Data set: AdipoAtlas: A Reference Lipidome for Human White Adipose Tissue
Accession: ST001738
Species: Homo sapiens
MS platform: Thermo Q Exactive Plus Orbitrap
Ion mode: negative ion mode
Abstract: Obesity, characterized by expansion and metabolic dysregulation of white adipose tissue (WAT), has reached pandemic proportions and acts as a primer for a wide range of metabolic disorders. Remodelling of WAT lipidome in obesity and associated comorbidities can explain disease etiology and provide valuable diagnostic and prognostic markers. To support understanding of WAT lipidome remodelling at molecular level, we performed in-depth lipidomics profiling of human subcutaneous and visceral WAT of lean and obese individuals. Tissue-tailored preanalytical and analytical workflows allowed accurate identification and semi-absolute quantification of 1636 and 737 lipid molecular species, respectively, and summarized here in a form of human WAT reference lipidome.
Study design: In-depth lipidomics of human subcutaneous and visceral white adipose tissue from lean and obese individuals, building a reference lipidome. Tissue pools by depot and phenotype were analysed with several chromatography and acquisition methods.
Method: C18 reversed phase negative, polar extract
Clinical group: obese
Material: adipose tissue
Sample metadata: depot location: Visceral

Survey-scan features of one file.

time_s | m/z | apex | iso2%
967 | 515.278 | 4.0e4 | -
968 | 139.007 | 3.6e5 | -
968 | 738.540 | 2.1e5 | -
968 | 810.528 | 1.5e5 | -
968 | 836.544 | 1.2e5 | -
968 | 128.035 | 1.1e5 | -
968 | 715.492 | 1.1e5 | -
968 | 756.518 | 8.1e4 | -
968 | 545.346 | 6.1e4 | -
968 | 112.940 | 4.7e4 | -
968 | 768.518 | 4.3e4 | -
968 | 747.519 | 1.0e6 | 11
968 | 570.466 | 9.7e5 | -
968 | 721.502 | 6.1e5 | 8
968 | 597.485 | 4.8e5 | 8
968 | 531.349 | 4.5e5 | 5
968 | 572.463 | 2.8e5 | 7
968 | 788.523 | 2.1e5 | -
968 | 974.603 | 1.1e5 | 19
968 | 841.520 | 1.0e5 | -
968 | 802.537 | 1.0e5 | -
968 | 606.491 | 8.4e4 | -
968 | 707.486 | 8.4e4 | -
968 | 814.539 | 6.4e4 | -
968 | 746.542 | 6.1e4 | -
968 | 110.943 | 6.0e4 | -
968 | 807.538 | 5.4e4 | -
968 | 814.560 | 4.9e4 | -
968 | 820.550 | 4.6e4 | -
968 | 840.531 | 4.6e4 | -
968 | 693.471 | 4.3e4 | -
968 | 137.028 | 4.3e4 | -
970 | 108.935 | 2.8e5 | -
971 | 876.575 | 9.7e4 | -
971 | 535.491 | 6.5e4 | -
971 | 861.612 | 5.3e4 | -
971 | 762.564 | 4.6e4 | -
972 | 451.291 | 1.9e5 | -
972 | 530.353 | 1.0e5 | -
972 | 580.470 | 9.8e4 | -
972 | 580.475 | 7.3e4 | -
972 | 694.472 | 5.3e4 | -
972 | 751.577 | 4.8e4 | -
972 | 146.923 | 4.5e4 | -
972 | 104.035 | 4.2e4 | -
972 | 919.551 | 4.6e4 | -
973 | 209.095 | 5.4e4 | -
973 | 154.923 | 4.0e4 | -
973 | 115.920 | 5.9e5 | -
973 | 139.007 | 2.6e5 | -
973 | 648.482 | 1.4e5 | 11
973 | 117.000 | 1.4e5 | -
973 | 514.275 | 1.2e5 | -
973 | 782.534 | 8.7e4 | -
973 | 887.671 | 4.7e4 | -
973 | 831.526 | 4.0e4 | 50
974 | 906.615 | 1.2e6 | 16
974 | 850.560 | 1.0e6 | 15
974 | 134.865 | 1.0e6 | -
974 | 775.540 | 5.5e5 | -
974 | 737.537 | 5.0e5 | -
974 | 750.507 | 4.7e5 | -
974 | 100.933 | 4.3e5 | -
974 | 688.547 | 3.7e5 | -
974 | 760.558 | 3.6e5 | -
974 | 100.905 | 2.5e5 | -
974 | 786.529 | 2.2e5 | -
974 | 534.487 | 2.1e5 | -
974 | 1450.132 | 2.1e5 | 37
974 | 776.523 | 2.0e5 | -
974 | 547.322 | 1.7e5 | -
974 | 818.534 | 1.6e5 | -
974 | 808.550 | 1.5e5 | -
974 | 249.978 | 1.2e5 | -
974 | 789.557 | 1.1e5 | -
974 | 752.525 | 1.1e5 | 20
974 | 806.533 | 9.9e4 | -
974 | 812.544 | 9.9e4 | -
974 | 799.527 | 9.5e4 | -
974 | 720.497 | 9.4e4 | -
974 | 584.489 | 8.6e4 | -
974 | 860.609 | 8.3e4 | -
974 | 764.555 | 7.4e4 | -
974 | 918.547 | 7.0e4 | -
974 | 799.549 | 6.8e4 | -
974 | 751.562 | 6.4e4 | -
974 | 624.520 | 6.1e4 | -
974 | 896.586 | 5.7e4 | -
974 | 100.738 | 5.5e4 | -
974 | 714.508 | 5.1e4 | -
974 | 419.353 | 4.5e4 | -
974 | 696.497 | 4.4e4 | -
974 | 662.477 | 4.4e4 | -
974 | 186.894 | 4.2e4 | -
974 | 298.980 | 4.5e4 | -
974 | 254.990 | 4.2e4 | -
974 | 147.066 | 4.1e4 | -
974 | 715.511 | 4.1e4 | -
975 | 623.388 | 4.6e4 | -
975 | 112.987 | 4.3e4 | -
